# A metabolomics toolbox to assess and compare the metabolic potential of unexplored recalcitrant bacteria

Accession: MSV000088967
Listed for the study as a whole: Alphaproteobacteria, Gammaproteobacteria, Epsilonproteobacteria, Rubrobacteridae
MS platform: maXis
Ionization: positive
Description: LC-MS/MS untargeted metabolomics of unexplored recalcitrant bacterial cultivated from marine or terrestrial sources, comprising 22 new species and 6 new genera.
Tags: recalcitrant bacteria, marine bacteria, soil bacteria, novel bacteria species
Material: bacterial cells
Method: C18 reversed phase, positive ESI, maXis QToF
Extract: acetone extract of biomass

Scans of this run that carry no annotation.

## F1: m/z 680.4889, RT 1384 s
# mass/charge, Abund [%]
226.9522, 2
266.2484, 3
438.2656, 4
680.4892, 100

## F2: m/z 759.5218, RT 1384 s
# mass/charge, Abund [%]
90.9771, 6
226.9518, 8
265.9617, 5
759.5227, 100

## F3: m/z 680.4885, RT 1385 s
# mass/charge, Abund [%]
226.9529, 2
266.2488, 3
438.2628, 3
680.4886, 100

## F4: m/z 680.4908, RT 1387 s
# mass/charge, Abund [%]
226.9516, 3
266.2488, 4
680.4885, 100

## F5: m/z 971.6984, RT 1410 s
# mass/charge, Abund [%]
90.9767, 5
158.9636, 3
226.9506, 4
362.9271, 4
430.9137, 6
498.9000, 2
971.6992, 100

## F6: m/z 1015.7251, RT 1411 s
# mass/charge, Abund [%]
90.9762, 5
226.9506, 4
430.9121, 4
469.9234, 3
1015.7227, 100

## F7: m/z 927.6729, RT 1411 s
# mass/charge, Abund [%]
158.9634, 2
226.9513, 2
927.6715, 100

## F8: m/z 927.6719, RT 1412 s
# mass/charge, Abund [%]
226.9510, 2
927.6711, 100

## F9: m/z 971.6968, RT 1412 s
# mass/charge, Abund [%]
90.9765, 4
226.9522, 4
362.9273, 2
430.9136, 4
765.5341, 2
971.6984, 100

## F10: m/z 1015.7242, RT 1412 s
# mass/charge, Abund [%]
90.9766, 4
129.9872, 5
430.9140, 3
1015.7252, 100

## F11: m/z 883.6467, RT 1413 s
# mass/charge, Abund [%]
883.6467, 100

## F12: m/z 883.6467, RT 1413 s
# mass/charge, Abund [%]
883.6470, 100

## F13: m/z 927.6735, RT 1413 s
# mass/charge, Abund [%]
927.6721, 100

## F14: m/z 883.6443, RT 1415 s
# mass/charge, Abund [%]
883.6454, 100

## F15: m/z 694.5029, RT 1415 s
# mass/charge, Abund [%]
98.0603, 1
280.2630, 3
452.2791, 3
561.4467, 1
610.4470, 2
694.5034, 100

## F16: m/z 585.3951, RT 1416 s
# mass/charge, Abund [%]
585.3963, 100

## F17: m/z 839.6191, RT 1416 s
# mass/charge, Abund [%]
90.9765, 5
226.9516, 7
362.9272, 4
430.9111, 4
839.6204, 100

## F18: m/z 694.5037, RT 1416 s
# mass/charge, Abund [%]
98.0597, 1
173.0248, 1
280.2636, 3
281.2671, 1
452.2798, 3
610.4464, 2
694.5037, 100

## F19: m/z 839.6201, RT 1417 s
# mass/charge, Abund [%]
90.9770, 3
226.9516, 4
362.9258, 4
430.9134, 3
839.6202, 100

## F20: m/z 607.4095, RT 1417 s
# mass/charge, Abund [%]
90.9764, 1
129.9873, 2
226.9513, 4
265.9626, 6
605.4221, 2
607.4091, 100

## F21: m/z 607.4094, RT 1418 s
# mass/charge, Abund [%]
90.9768, 3
129.9883, 2
226.9515, 3
265.9623, 8
605.4237, 1
607.4093, 100

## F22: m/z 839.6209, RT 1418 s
# mass/charge, Abund [%]
90.9766, 8
226.9511, 7
362.9254, 8
430.9134, 5
839.6204, 100

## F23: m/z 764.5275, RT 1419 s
# mass/charge, Abund [%]
84.0438, 2
96.0444, 4
98.0600, 4
126.0546, 2
138.0550, 13
144.0647, 2
522.3049, 4
694.5035, 10
695.5080, 5
764.5269, 100

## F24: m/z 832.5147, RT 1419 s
# mass/charge, Abund [%]
126.0556, 4
138.0550, 12
144.0659, 5
227.2015, 5
694.5043, 8
695.5074, 4
764.5267, 100
765.5312, 56
766.5316, 11

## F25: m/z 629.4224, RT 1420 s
# mass/charge, Abund [%]
561.4493, 3
629.4226, 100

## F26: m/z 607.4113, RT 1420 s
# mass/charge, Abund [%]
90.9767, 3
129.9868, 5
226.9514, 10
265.9622, 19
605.4235, 3
607.4095, 100

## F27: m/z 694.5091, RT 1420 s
# mass/charge, Abund [%]
280.2633, 3
452.2787, 3
694.5027, 100

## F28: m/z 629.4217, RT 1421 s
# mass/charge, Abund [%]
561.4474, 1
629.4221, 100

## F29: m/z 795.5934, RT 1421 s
# mass/charge, Abund [%]
729.6014, 4
795.5937, 100

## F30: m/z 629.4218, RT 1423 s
# mass/charge, Abund [%]
629.4219, 100

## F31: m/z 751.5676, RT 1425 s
# mass/charge, Abund [%]
226.9518, 4
751.5677, 100

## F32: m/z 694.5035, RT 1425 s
# mass/charge, Abund [%]
294.2783, 2
452.2805, 3
626.4704, 2
694.5043, 100

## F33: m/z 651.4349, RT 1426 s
# mass/charge, Abund [%]
227.2005, 2
651.4344, 100

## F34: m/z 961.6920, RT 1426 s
# mass/charge, Abund [%]
961.6922, 100

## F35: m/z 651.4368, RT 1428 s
# mass/charge, Abund [%]
651.4360, 100

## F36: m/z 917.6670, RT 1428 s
# mass/charge, Abund [%]
90.9758, 6
129.9879, 9
226.9523, 11
265.9635, 5
917.6697, 100

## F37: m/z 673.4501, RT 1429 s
# mass/charge, Abund [%]
90.9772, 14
129.9879, 14
158.9632, 5
226.9513, 25
265.9623, 41
401.9369, 8
673.4487, 100

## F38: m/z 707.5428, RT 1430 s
# mass/charge, Abund [%]
673.4500, 13
673.9525, 7
674.4532, 4
707.5424, 100

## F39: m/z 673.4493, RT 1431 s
# mass/charge, Abund [%]
85.9978, 4
90.9762, 7
129.9881, 9
226.9515, 15
265.9625, 32
362.9276, 3
401.9366, 7
673.4492, 100

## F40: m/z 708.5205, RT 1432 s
# mass/charge, Abund [%]
265.9641, 4
673.4471, 16
673.9495, 8
674.4496, 4
708.5201, 100

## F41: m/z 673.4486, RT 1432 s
# mass/charge, Abund [%]
85.9969, 2
90.9765, 9
129.9878, 8
226.9518, 14
265.9630, 26
401.9383, 5
673.4499, 100

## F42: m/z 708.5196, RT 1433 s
# mass/charge, Abund [%]
98.0601, 1
226.9514, 1
265.9624, 1
294.2788, 3
466.2957, 3
467.2987, 1
624.4639, 2
673.4478, 2
673.9513, 1
708.5193, 100

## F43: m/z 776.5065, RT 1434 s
# mass/charge, Abund [%]
708.5208, 100
709.5239, 43
710.5259, 13
711.5262, 5

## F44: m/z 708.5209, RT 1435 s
# mass/charge, Abund [%]
98.0602, 1
294.2792, 3
295.2823, 1
466.2957, 3
467.3002, 1
624.4633, 1
708.5202, 100

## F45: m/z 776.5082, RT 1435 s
# mass/charge, Abund [%]
294.2792, 4
708.5199, 100
709.5236, 42
710.5246, 11

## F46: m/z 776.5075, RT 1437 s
# mass/charge, Abund [%]
294.2790, 3
708.5204, 100
709.5239, 42
710.5239, 13
711.5252, 3

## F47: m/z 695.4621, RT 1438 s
# mass/charge, Abund [%]
695.4606, 100

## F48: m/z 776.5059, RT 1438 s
# mass/charge, Abund [%]
294.2789, 5
708.5194, 100
709.5226, 49
710.5231, 12
711.5240, 3

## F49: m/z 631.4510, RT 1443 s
# mass/charge, Abund [%]
90.9767, 26
226.9518, 12
563.4645, 100
564.4679, 38
565.4711, 6

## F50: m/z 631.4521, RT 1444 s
# mass/charge, Abund [%]
90.9768, 20
287.1957, 3
563.4649, 100
564.4683, 39
565.4708, 7

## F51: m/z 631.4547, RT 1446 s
# mass/charge, Abund [%]
90.9767, 26
226.9518, 7
287.1973, 4
563.4653, 100
564.4684, 29
565.4703, 10

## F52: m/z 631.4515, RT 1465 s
# mass/charge, Abund [%]
90.9766, 15
563.4637, 100
564.4673, 34
565.4702, 8

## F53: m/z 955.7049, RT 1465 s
# mass/charge, Abund [%]
955.7049, 100

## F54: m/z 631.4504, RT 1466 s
# mass/charge, Abund [%]
90.9767, 22
563.4639, 100
564.4677, 37
565.4702, 7

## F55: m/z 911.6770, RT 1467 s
# mass/charge, Abund [%]
911.6778, 100

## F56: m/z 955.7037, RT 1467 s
# mass/charge, Abund [%]
955.7039, 100

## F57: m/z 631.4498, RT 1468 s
# mass/charge, Abund [%]
90.9768, 24
563.4636, 100
564.4673, 38
565.4692, 7

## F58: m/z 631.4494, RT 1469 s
# mass/charge, Abund [%]
90.9766, 23
563.4635, 100
564.4673, 42
565.4706, 8

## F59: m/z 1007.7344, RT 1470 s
# mass/charge, Abund [%]
1007.7335, 100

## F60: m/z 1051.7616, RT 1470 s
# mass/charge, Abund [%]
1051.7622, 100

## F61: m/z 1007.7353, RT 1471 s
# mass/charge, Abund [%]
1007.7339, 100

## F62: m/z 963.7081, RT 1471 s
# mass/charge, Abund [%]
963.7082, 100

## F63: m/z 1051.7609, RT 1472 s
# mass/charge, Abund [%]
1051.7600, 100

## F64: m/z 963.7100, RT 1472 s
# mass/charge, Abund [%]
963.7101, 100

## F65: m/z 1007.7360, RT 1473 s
# mass/charge, Abund [%]
1007.7358, 100

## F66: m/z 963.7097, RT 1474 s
# mass/charge, Abund [%]
963.7086, 100

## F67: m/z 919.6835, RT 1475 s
# mass/charge, Abund [%]
919.6830, 100

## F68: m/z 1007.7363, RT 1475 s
# mass/charge, Abund [%]
1007.7353, 100

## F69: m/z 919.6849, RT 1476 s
# mass/charge, Abund [%]
90.9767, 1
919.6845, 100

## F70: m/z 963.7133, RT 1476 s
# mass/charge, Abund [%]
963.7102, 100

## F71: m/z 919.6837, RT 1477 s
# mass/charge, Abund [%]
129.9876, 1
226.9521, 1
265.9624, 1
919.6829, 100

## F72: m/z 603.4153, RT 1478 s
# mass/charge, Abund [%]
90.9771, 12
129.9872, 7
226.9512, 16
265.9624, 37
401.9378, 4
603.4146, 100

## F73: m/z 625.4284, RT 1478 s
# mass/charge, Abund [%]
625.4278, 100

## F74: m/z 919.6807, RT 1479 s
# mass/charge, Abund [%]
226.9522, 1
265.9619, 1
918.1740, 1
919.6823, 100

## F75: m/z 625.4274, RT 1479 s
# mass/charge, Abund [%]
625.4278, 100

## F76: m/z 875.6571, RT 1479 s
# mass/charge, Abund [%]
90.9762, 3
129.9878, 2
226.9517, 2
265.9621, 3
401.9384, 2
875.6570, 100

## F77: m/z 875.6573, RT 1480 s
# mass/charge, Abund [%]
90.9765, 2
129.9876, 2
226.9520, 3
265.9632, 3
401.9379, 2
875.6586, 100

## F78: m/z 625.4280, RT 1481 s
# mass/charge, Abund [%]
625.4280, 100

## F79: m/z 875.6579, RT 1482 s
# mass/charge, Abund [%]
90.9765, 2
129.9881, 1
226.9510, 4
265.9618, 2
875.6569, 100

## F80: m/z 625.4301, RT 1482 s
# mass/charge, Abund [%]
625.4282, 100

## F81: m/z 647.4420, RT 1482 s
# mass/charge, Abund [%]
90.9769, 2
129.9869, 2
265.9633, 3
577.4788, 6
578.4824, 5
579.4842, 2
647.4406, 100

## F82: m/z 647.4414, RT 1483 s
# mass/charge, Abund [%]
90.9767, 3
265.9635, 3
577.4786, 6
578.4804, 4
647.4413, 100

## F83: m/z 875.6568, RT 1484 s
# mass/charge, Abund [%]
90.9767, 3
226.9520, 4
265.9612, 2
875.6568, 100

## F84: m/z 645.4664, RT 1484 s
# mass/charge, Abund [%]
90.9769, 19
129.9874, 8
265.9631, 21
304.9729, 11
309.2781, 10
577.4798, 72
578.4838, 29
643.4378, 100
643.9399, 73

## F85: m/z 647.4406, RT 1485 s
# mass/charge, Abund [%]
90.9765, 2
265.9633, 2
307.2623, 1
577.4797, 6
578.4832, 3
579.4861, 1
647.4414, 100

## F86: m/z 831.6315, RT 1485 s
# mass/charge, Abund [%]
831.6306, 100

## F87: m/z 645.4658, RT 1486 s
# mass/charge, Abund [%]
90.9772, 22
129.9871, 14
265.9616, 36
304.9733, 22
307.2650, 14
309.2774, 12
577.4788, 100
578.4824, 44
643.4389, 86
643.9405, 82

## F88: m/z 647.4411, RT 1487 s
# mass/charge, Abund [%]
90.9768, 1
265.9624, 2
577.4792, 6
578.4815, 3
647.4409, 100

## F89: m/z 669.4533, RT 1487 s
# mass/charge, Abund [%]
90.9765, 4
603.4955, 12
669.4534, 100

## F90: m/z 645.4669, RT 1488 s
# mass/charge, Abund [%]
85.9975, 20
90.9767, 32
129.9874, 22
265.9627, 73
304.9736, 27
577.4788, 100
578.4816, 44
643.4355, 46
643.9379, 56

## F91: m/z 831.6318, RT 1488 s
# mass/charge, Abund [%]
129.9883, 2
265.9621, 2
831.6315, 100

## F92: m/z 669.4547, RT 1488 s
# mass/charge, Abund [%]
226.9518, 2
309.2790, 2
603.4952, 6
669.4547, 100

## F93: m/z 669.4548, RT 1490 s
# mass/charge, Abund [%]
90.9761, 1
309.2796, 2
603.4973, 2
669.4547, 100

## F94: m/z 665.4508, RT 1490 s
# mass/charge, Abund [%]
307.2639, 7
309.2787, 15
663.4669, 7
665.4525, 100

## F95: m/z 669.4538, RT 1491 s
# mass/charge, Abund [%]
307.2638, 1
309.2785, 1
603.4971, 1
666.9568, 1
669.4540, 100

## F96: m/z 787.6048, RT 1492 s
# mass/charge, Abund [%]
787.6047, 100
788.0580, 5

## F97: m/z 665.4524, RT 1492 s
# mass/charge, Abund [%]
307.2633, 12
309.2788, 16
665.4524, 100

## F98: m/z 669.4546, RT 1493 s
# mass/charge, Abund [%]
226.9516, 1
309.2789, 1
669.4544, 100

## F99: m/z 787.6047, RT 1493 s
# mass/charge, Abund [%]
669.4557, 3
787.6043, 100

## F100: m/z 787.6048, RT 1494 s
# mass/charge, Abund [%]
265.9620, 2
787.6046, 100

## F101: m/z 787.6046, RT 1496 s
# mass/charge, Abund [%]
787.5554, 3
787.6040, 100
788.0538, 3

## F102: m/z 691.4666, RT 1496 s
# mass/charge, Abund [%]
307.2625, 1
309.2791, 1
691.4670, 100

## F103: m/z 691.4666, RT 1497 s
# mass/charge, Abund [%]
307.2649, 1
309.2783, 2
691.4667, 100

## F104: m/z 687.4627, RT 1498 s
# mass/charge, Abund [%]
307.2631, 20
309.2790, 24
310.2832, 11
687.4638, 100

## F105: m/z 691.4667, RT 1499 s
# mass/charge, Abund [%]
307.2635, 1
309.2790, 2
688.9686, 1
691.4669, 100

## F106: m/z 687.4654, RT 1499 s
# mass/charge, Abund [%]
307.2629, 15
309.2788, 27
310.2813, 8
687.4641, 100

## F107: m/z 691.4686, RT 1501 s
# mass/charge, Abund [%]
307.2645, 2
309.2783, 2
691.4676, 100

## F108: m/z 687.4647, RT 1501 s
# mass/charge, Abund [%]
307.2646, 19
309.2782, 23
687.4639, 100

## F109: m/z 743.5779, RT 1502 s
# mass/charge, Abund [%]
90.9766, 6
129.9878, 4
226.9515, 11
265.9628, 17
691.4662, 4
691.9686, 4
743.5784, 100

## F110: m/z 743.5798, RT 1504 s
# mass/charge, Abund [%]
90.9768, 4
129.9881, 3
226.9510, 10
265.9627, 14
713.4800, 3
743.5779, 100

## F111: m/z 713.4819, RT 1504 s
# mass/charge, Abund [%]
129.9874, 8
226.9516, 4
265.9624, 9
304.9730, 4
713.4807, 100

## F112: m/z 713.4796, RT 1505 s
# mass/charge, Abund [%]
85.9972, 2
90.9764, 2
129.9873, 5
226.9516, 3
265.9628, 5
304.9731, 2
309.2786, 2
713.4802, 100

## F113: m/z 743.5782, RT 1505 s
# mass/charge, Abund [%]
90.9765, 3
226.9512, 6
265.9626, 11
713.4798, 4
743.5789, 100

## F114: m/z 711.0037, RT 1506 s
# mass/charge, Abund [%]
85.9974, 44
129.9880, 88
265.9619, 62
309.2791, 60
708.4994, 33
709.4805, 100

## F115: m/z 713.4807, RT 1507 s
# mass/charge, Abund [%]
129.9875, 3
265.9632, 2
307.2640, 1
309.2784, 1
713.4811, 100

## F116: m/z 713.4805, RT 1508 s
# mass/charge, Abund [%]
129.9878, 3
307.2626, 1
309.2795, 2
713.4804, 100

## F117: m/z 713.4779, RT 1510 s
# mass/charge, Abund [%]
129.9880, 6
713.4819, 100

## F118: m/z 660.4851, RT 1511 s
# mass/charge, Abund [%]
90.9767, 15
591.4957, 100
592.4998, 46
593.5012, 7
